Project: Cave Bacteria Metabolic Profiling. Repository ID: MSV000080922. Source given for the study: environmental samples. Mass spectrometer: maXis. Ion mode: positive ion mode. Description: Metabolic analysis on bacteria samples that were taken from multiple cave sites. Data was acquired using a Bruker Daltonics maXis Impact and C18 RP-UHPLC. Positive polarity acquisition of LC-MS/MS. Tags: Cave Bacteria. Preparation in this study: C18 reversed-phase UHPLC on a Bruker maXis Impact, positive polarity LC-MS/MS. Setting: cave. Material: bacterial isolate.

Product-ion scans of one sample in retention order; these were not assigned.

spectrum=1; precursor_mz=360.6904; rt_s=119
Mass	relative abundance
334.056	17.48
333.055	100.00
317.090	19.54
315.041	34.96
281.085	27.42
227.010	19.54
211.107	26.71
209.003	88.72
176.124	16.87
169.094	21.12
141.107	18.20
129.105	38.35
120.082	22.69
116.074	28.15
110.073	50.34
102.056	19.30
84.961	25.73
84.083	16.75
//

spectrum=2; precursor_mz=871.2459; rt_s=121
Mass	relative abundance
625.296	3.45
613.146	4.36
611.145	2.38
611.112	2.57
442.379	2.63
435.087	2.95
414.025	3.79
354.014	6.30
353.016	37.99
352.021	19.34
351.019	100.00
350.027	3.54
349.020	10.53
340.865	2.29
335.059	3.35
333.053	6.49
257.992	2.26
237.126	2.48
//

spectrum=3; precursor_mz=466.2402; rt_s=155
Mass	relative abundance
420.190	56.88
327.165	34.74
282.111	36.84
244.166	46.85
217.118	100.00
215.138	34.74
213.126	51.51
197.126	55.22
181.097	66.89
180.076	35.67
153.069	34.28
136.078	42.90
129.102	64.36
120.082	49.41
110.071	66.65
101.069	43.36
84.084	59.23
84.047	45.92
//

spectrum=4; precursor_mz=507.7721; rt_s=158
Mass	relative abundance
474.209	32.37
473.225	11.71
446.215	12.61
363.178	41.14
346.152	26.27
345.165	40.70
328.190	12.18
315.172	12.11
314.170	79.05
266.126	33.40
249.099	13.01
237.114	11.89
235.119	18.07
217.119	100.00
208.109	21.55
155.093	22.12
116.073	12.32
110.072	33.57
//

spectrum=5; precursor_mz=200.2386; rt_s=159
Mass	relative abundance
200.239	100.00
181.077	3.42
160.913	3.22
154.080	3.22
153.969	3.71
149.071	3.22
148.964	3.37
131.067	4.15
117.147	5.91
116.143	35.30
114.945	3.71
114.130	6.40
112.014	3.71
111.989	3.71
98.021	4.05
97.063	3.81
96.940	3.52
95.086	7.03
//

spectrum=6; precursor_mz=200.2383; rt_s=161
Mass	relative abundance
200.239	100.00
195.081	2.98
184.004	2.90
167.077	3.19
145.055	2.90
143.066	2.77
141.073	5.05
137.107	3.56
130.090	5.17
130.065	5.05
117.147	5.55
116.978	3.64
116.143	27.98
114.122	2.77
110.036	2.82
95.057	2.94
93.000	2.82
86.113	2.86
//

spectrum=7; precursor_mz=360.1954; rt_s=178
Mass	relative abundance
342.064	6.27
341.060	20.76
323.049	10.02
297.053	4.61
296.059	21.44
295.056	100.00
290.070	15.39
267.060	14.09
264.091	5.44
263.080	11.02
262.075	32.10
235.085	5.64
234.081	10.67
229.156	18.98
213.124	19.85
180.013	8.31
120.081	12.26
116.071	7.98
//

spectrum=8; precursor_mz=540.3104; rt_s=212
Mass	relative abundance
537.304	11.18
426.268	9.13
409.248	13.98
391.234	10.29
312.194	8.69
308.196	16.24
230.115	9.95
228.136	10.21
216.145	13.95
215.141	100.00
211.145	14.16
201.142	8.90
200.141	80.52
183.150	16.44
183.113	17.80
155.119	26.05
141.104	13.62
86.099	11.25
//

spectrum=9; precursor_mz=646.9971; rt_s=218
Mass	relative abundance
526.256	47.36
500.238	45.12
428.215	100.00
419.716	43.60
331.166	60.89
323.174	38.35
266.125	40.23
245.121	49.07
235.121	41.92
234.109	36.47
226.122	56.40
217.083	48.12
216.101	36.47
198.123	38.92
195.113	48.49
183.153	50.93
120.083	50.20
101.071	37.21
//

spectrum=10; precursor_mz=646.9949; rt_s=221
Mass	relative abundance
628.306	45.02
616.826	50.24
428.204	50.24
367.236	41.04
341.185	43.29
331.159	59.96
278.148	44.78
266.123	44.53
245.129	40.04
235.118	49.00
234.116	50.24
226.118	39.79
195.113	56.74
183.150	51.51
155.090	50.98
120.082	100.00
110.072	44.78
102.056	57.96
//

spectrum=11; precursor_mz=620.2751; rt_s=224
Mass	relative abundance
558.020	15.01
540.008	19.07
360.193	31.40
344.124	32.25
263.140	27.29
261.092	21.57
246.131	18.42
245.131	68.70
244.133	18.05
233.096	33.20
229.155	18.47
217.136	100.00
185.093	21.75
184.076	36.30
183.151	14.31
183.093	17.46
120.080	15.20
110.071	13.11
//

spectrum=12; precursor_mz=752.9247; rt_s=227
Mass	relative abundance
654.357	9.11
653.362	20.03
638.355	20.91
635.351	9.58
620.342	12.13
537.299	8.95
454.250	8.72
453.247	25.59
425.251	10.18
391.237	9.14
341.162	8.91
340.161	43.26
316.187	15.67
230.116	11.29
226.119	26.25
216.142	21.44
215.141	100.00
173.129	12.26
//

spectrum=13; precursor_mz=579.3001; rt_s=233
Mass	relative abundance
350.140	13.37
326.211	23.69
325.190	11.13
309.146	18.49
256.132	11.29
238.123	10.49
235.108	12.73
230.161	18.81
229.157	100.00
212.105	44.43
195.081	12.98
185.091	14.65
184.104	12.65
183.153	13.77
169.100	26.17
167.084	18.81
141.103	16.17
116.071	19.86
//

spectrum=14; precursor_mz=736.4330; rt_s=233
Mass	relative abundance
638.359	9.59
622.346	7.64
621.347	12.94
537.311	4.83
411.208	6.81
349.226	6.15
308.201	5.37
258.132	6.54
257.130	25.85
229.136	15.49
214.129	14.28
213.127	100.00
211.146	8.58
201.142	14.04
200.140	6.81
183.149	5.60
132.083	8.56
116.073	9.20
//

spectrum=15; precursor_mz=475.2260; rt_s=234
Mass	relative abundance
269.172	4.51
230.106	16.83
229.101	100.00
213.126	11.63
211.097	4.02
200.139	4.61
188.074	8.01
185.107	3.99
185.085	10.06
184.079	56.35
183.147	4.12
183.095	40.99
168.078	5.23
159.094	6.76
156.088	5.82
146.062	8.23
145.068	4.57
130.067	11.99
//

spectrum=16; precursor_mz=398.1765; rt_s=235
Mass	relative abundance
283.112	6.52
262.127	7.73
261.128	7.46
256.120	10.17
255.116	34.08
245.134	16.49
233.130	15.66
229.164	8.14
228.124	22.34
227.121	100.00
221.102	7.62
209.113	11.17
158.064	9.03
144.084	8.92
136.078	10.91
130.069	12.48
120.082	7.15
116.073	7.26
//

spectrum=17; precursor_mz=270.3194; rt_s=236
Mass	relative abundance
270.319	100.00
253.113	2.40
224.024	2.31
213.097	2.97
206.073	2.64
193.886	2.10
187.230	6.56
186.224	52.83
184.210	3.67
172.104	3.32
141.048	2.31
111.108	2.29
111.061	3.19
102.129	6.84
98.983	2.23
86.099	2.20
84.086	2.29
52.065	2.10
//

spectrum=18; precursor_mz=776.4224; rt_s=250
Mass	relative abundance
725.405	13.64
584.326	18.23
583.320	30.20
555.333	13.49
472.284	11.62
355.161	17.15
342.186	11.91
331.160	21.23
298.183	11.12
296.196	12.34
246.119	26.76
245.114	100.00
230.114	29.49
214.158	11.48
199.107	12.34
197.127	11.33
183.150	10.90
169.132	11.62
//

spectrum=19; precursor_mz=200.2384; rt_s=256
Mass	relative abundance
200.238	100.00
185.019	3.46
182.978	4.39
143.934	3.87
137.950	3.92
124.941	3.72
123.117	3.31
120.952	3.25
116.143	38.35
114.994	4.70
114.951	3.56
114.125	3.51
114.036	4.13
108.964	3.41
102.957	4.18
102.942	3.61
96.938	4.90
93.042	3.72
//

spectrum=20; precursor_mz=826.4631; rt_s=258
Mass	relative abundance
725.425	17.92
707.401	20.06
608.341	16.49
583.328	27.20
496.312	14.97
455.261	20.06
430.226	14.97
395.266	18.33
345.181	21.18
344.180	100.00
331.159	23.93
296.198	14.56
245.125	14.66
229.118	22.40
228.107	15.58
227.105	40.11
169.136	14.47
120.081	14.77
//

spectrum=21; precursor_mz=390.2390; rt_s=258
Mass	relative abundance
277.153	29.98
245.165	18.26
231.150	25.20
230.108	14.61
229.101	25.20
189.151	16.88
188.147	100.00
186.088	15.37
185.079	17.50
184.076	62.11
183.096	30.10
160.075	15.49
156.080	24.18
149.024	23.80
132.103	19.90
132.081	54.05
130.064	26.32
120.081	20.91
//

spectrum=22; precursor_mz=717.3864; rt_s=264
Mass	relative abundance
584.326	14.78
583.324	40.06
509.281	12.83
508.277	28.44
455.266	35.50
409.208	33.91
381.213	31.13
342.181	24.07
310.142	14.04
246.119	21.56
245.114	100.00
229.154	14.31
226.164	12.83
197.128	13.38
169.134	52.39
126.054	13.29
120.082	19.52
86.096	21.66
//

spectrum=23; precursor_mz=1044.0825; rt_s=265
Mass	relative abundance
1033.617	12.89
1032.612	18.16
865.484	12.36
828.434	13.79
827.432	43.12
764.437	9.27
638.363	15.08
585.332	13.64
584.327	14.47
583.328	39.72
486.280	9.80
472.293	10.17
456.269	10.93
373.175	15.75
355.163	11.23
246.116	18.54
245.113	100.00
129.106	10.02
//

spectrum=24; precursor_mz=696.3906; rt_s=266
Mass	relative abundance
639.342	11.71
594.343	12.21
584.324	18.03
583.325	40.01
537.304	15.67
486.268	14.32
472.296	13.15
342.182	15.76
312.193	12.13
308.199	14.23
246.117	21.31
245.115	100.00
200.139	69.24
197.131	13.65
195.111	17.60
155.118	14.99
141.101	12.89
120.081	16.67
//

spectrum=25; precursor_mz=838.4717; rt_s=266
Mass	relative abundance
834.436	10.14
828.421	12.07
827.439	12.96
653.362	16.56
584.317	19.75
583.324	40.53
453.248	14.28
427.273	13.81
357.185	11.52
342.180	15.49
340.160	16.87
308.193	11.77
296.194	12.07
246.118	10.86
245.114	100.00
230.114	12.18
226.117	12.01
195.117	10.08
//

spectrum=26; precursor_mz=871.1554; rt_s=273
Mass	relative abundance
653.360	45.92
638.353	16.25
584.327	25.02
583.323	39.16
555.317	17.46
456.265	16.04
425.257	19.27
345.186	18.47
344.183	100.00
342.180	19.68
341.165	19.68
340.160	26.34
245.127	17.96
229.120	18.47
227.100	28.34
226.117	36.43
201.127	15.14
199.106	26.73
//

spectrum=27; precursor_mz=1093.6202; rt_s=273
Mass	relative abundance
1032.604	14.16
1026.569	11.57
927.486	29.74
926.497	44.43
865.466	12.76
638.353	17.08
584.327	16.43
583.322	39.04
555.326	13.84
345.185	29.83
344.180	100.00
308.191	16.97
247.128	13.62
229.155	11.79
229.119	18.27
228.102	16.11
227.104	34.50
199.111	12.32
//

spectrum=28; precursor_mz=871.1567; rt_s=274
Mass	relative abundance
654.363	18.75
653.357	34.64
638.349	31.08
620.340	14.15
584.329	30.79
583.324	53.91
455.265	22.83
453.246	33.91
345.181	16.26
344.183	100.00
342.180	16.19
340.160	36.11
296.197	21.59
247.132	21.52
229.119	19.84
227.103	28.44
199.108	41.50
169.133	23.19
//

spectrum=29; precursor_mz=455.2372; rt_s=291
Mass	relative abundance
455.236	100.00
438.220	7.93
437.228	27.71
409.226	6.48
393.233	9.11
375.229	6.38
349.209	8.15
299.080	7.77
281.193	6.38
241.049	10.50
240.050	27.08
239.059	8.52
238.177	21.92
222.041	7.18
178.049	10.99
148.039	13.23
139.999	6.96
138.056	7.18
//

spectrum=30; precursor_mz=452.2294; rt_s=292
Mass	relative abundance
437.228	74.95
393.232	41.06
349.204	39.21
315.048	100.00
297.037	53.08
280.191	37.60
241.043	45.34
240.049	65.33
238.177	56.01
212.027	40.53
200.059	72.27
198.187	66.11
194.015	76.81
182.012	58.15
178.048	49.88
138.055	54.69
126.054	62.40
112.047	39.48
//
